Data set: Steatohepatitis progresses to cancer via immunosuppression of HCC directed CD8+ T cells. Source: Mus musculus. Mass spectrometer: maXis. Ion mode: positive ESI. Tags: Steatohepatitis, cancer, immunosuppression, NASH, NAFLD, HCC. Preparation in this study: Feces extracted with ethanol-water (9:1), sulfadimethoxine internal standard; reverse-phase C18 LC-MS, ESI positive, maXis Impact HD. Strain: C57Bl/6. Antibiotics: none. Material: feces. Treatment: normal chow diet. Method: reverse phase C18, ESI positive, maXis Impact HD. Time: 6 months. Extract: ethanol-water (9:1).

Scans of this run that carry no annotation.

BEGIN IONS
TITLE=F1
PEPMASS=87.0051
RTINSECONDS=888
84.0287 26
84.0808 29
87.0070 100
END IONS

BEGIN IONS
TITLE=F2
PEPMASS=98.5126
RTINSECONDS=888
77.9997 12
86.0063 6
87.0052 99
90.0114 3
90.9484 6
95.0118 5
96.0098 100
97.0100 6
END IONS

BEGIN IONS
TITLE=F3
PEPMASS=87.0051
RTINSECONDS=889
77.0023 22
87.0045 100
END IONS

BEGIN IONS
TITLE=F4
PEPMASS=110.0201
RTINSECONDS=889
78.0002 12
86.0074 13
87.0051 100
88.0058 2
90.9471 2
95.0120 6
96.0099 74
97.0104 7
98.0149 10
99.0135 37
99.9481 5
100.0136 2
105.0153 6
106.0146 2
108.0182 4
110.0208 3
END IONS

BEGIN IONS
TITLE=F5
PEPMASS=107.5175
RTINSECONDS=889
77.0018 25
78.0005 11
85.9469 10
86.0082 100
87.0040 49
89.0089 19
92.9422 9
93.0213 11
95.0115 66
95.9972 13
97.9546 8
98.0139 29
98.1340 11
104.0383 8
105.0452 7
END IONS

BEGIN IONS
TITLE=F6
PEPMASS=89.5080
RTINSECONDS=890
78.0004 8
86.0075 11
87.0050 100
END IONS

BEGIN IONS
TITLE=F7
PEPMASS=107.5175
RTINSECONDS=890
77.0027 35
82.9823 12
84.0164 14
85.9482 18
86.0078 100
87.0047 31
90.9492 14
93.0213 31
95.0114 88
95.0316 21
96.0098 17
97.9494 29
97.9686 9
98.0113 6
98.9529 9
99.1208 6
104.0171 19
105.0633 17
END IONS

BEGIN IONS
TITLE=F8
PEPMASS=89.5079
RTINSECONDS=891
78.0006 11
86.0079 9
87.0052 100
88.0063 2
END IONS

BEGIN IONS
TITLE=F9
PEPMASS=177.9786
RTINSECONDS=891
84.9590 36
109.0833 53
114.9771 33
115.9760 47
116.9761 47
119.0482 51
120.0495 47
120.9818 35
131.0004 60
139.9623 68
141.9598 75
142.9527 47
145.9393 49
146.0089 44
153.9553 44
155.9776 57
156.9781 33
159.0961 35
162.8168 42
162.9756 100
169.1329 46
175.9831 35
END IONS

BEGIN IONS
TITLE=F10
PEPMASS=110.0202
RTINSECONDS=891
77.9998 12
86.0079 10
87.0051 100
90.9490 2
95.0122 4
96.0102 76
98.0152 11
99.0136 36
99.9484 5
105.0154 10
110.0203 3
END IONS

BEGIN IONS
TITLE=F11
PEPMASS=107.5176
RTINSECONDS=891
82.9986 9
86.0077 100
86.1190 8
88.9524 7
89.0561 8
93.0084 8
93.0212 9
95.0133 58
96.0107 34
97.9524 15
100.9460 7
END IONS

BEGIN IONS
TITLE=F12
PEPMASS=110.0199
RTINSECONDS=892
78.0003 11
86.0067 7
87.0052 100
90.0100 2
95.0126 6
96.0102 76
97.0110 5
98.0144 11
99.0135 46
99.9480 4
105.0139 8
108.0181 3
110.0202 5
END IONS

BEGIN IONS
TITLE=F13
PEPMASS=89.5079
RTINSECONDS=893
77.9997 9
86.0079 10
87.0050 100
END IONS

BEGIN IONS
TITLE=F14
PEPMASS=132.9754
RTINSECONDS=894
86.0982 100
88.0236 7
90.9050 7
90.9472 15
92.9487 6
98.0069 10
98.9855 6
100.0113 5
102.9509 6
113.9627 73
114.9592 5
115.9646 14
END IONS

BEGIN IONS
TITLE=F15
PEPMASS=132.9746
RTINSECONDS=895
79.0041 14
86.0820 22
86.0967 82
87.1006 12
90.9481 23
92.9068 10
97.9698 8
105.0143 6
108.9585 8
109.0270 9
112.0251 5
113.0169 9
113.9619 100
114.9678 8
115.9405 10
116.9706 8
118.0385 12
121.9704 7
122.0186 11
122.9653 7
123.9636 6
132.9718 15
END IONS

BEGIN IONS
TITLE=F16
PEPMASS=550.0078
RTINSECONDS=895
74.9358 4
113.9649 6
115.9594 23
133.9693 18
166.0081 3
166.9390 5
226.9403 3
236.9562 5
247.9321 7
321.9219 6
397.9125 3
407.9429 4
421.4964 3
504.2878 4
517.9955 4
526.5023 3
526.9938 100
527.4913 25
527.9886 4
537.0008 5
537.9993 5
538.5010 7
END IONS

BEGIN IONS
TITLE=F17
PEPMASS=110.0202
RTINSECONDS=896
77.9997 9
86.0078 7
87.0054 100
88.0048 4
90.9479 2
95.0120 7
96.0099 84
98.0147 9
99.0136 44
99.9487 5
105.0153 8
108.0188 5
110.0196 3
END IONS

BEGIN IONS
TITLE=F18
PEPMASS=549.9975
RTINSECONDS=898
115.9607 8
133.9707 14
428.7622 5
496.9116 4
512.9467 4
525.9727 6
526.4933 6
526.9938 100
527.4903 11
527.9872 9
528.9908 8
529.4799 8
529.9567 5
531.5354 5
537.0034 5
537.5065 6
537.9997 8
538.5005 81
539.0046 10
539.5015 12
539.9963 6
540.4894 6
END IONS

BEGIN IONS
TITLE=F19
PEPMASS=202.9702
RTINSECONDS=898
84.9592 20
90.9462 16
115.9792 57
116.9775 18
118.9417 100
121.9660 20
129.9524 29
131.9609 18
133.9703 16
136.9530 48
136.9839 17
137.9509 15
152.9815 17
155.9757 19
158.9610 27
159.9402 31
159.9676 20
164.9843 27
177.9553 86
181.9490 27
195.9671 89
195.9906 16
END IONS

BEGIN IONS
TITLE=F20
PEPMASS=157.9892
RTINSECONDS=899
90.9483 82
97.9707 57
100.9448 10
106.9927 20
113.9618 36
114.9704 44
115.9662 12
116.9788 9
117.9361 11
118.9435 21
126.9546 17
128.9505 43
129.9898 11
131.9729 41
132.9562 19
133.9462 9
135.9445 100
136.9497 9
146.9605 46
148.9800 12
150.9686 39
153.9569 33
END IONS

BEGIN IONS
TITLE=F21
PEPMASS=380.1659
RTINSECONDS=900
90.9498 10
100.9713 9
178.8774 13
179.0137 15
179.0538 9
180.8958 12
257.7942 9
283.1158 12
327.8789 10
334.1638 9
335.1678 12
336.3508 10
337.0360 10
337.1856 12
338.1861 22
338.8600 10
339.1899 17
346.8812 9
349.3898 9
354.1774 11
355.1895 100
356.1902 19
END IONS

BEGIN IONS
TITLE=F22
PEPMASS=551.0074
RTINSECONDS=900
74.9353 5
95.0109 7
115.9590 10
133.9707 8
161.0078 5
413.9398 5
471.9135 5
488.7997 5
507.0211 4
525.9905 16
526.4943 4
526.9905 100
527.4924 22
528.0073 6
537.5062 11
537.9988 5
538.5002 88
539.0027 6
539.4938 21
540.0009 8
540.4982 13
541.4871 4
END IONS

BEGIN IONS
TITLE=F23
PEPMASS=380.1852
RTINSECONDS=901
107.0853 10
138.9849 11
139.0103 10
146.9868 15
149.9442 12
160.9785 10
161.0056 12
163.0204 10
190.9735 10
200.0289 13
256.0725 15
265.1438 10
271.0919 12
313.1972 12
333.8470 19
334.1613 32
335.1673 18
337.1757 21
339.2224 12
355.1920 100
356.1926 26
357.2298 10
END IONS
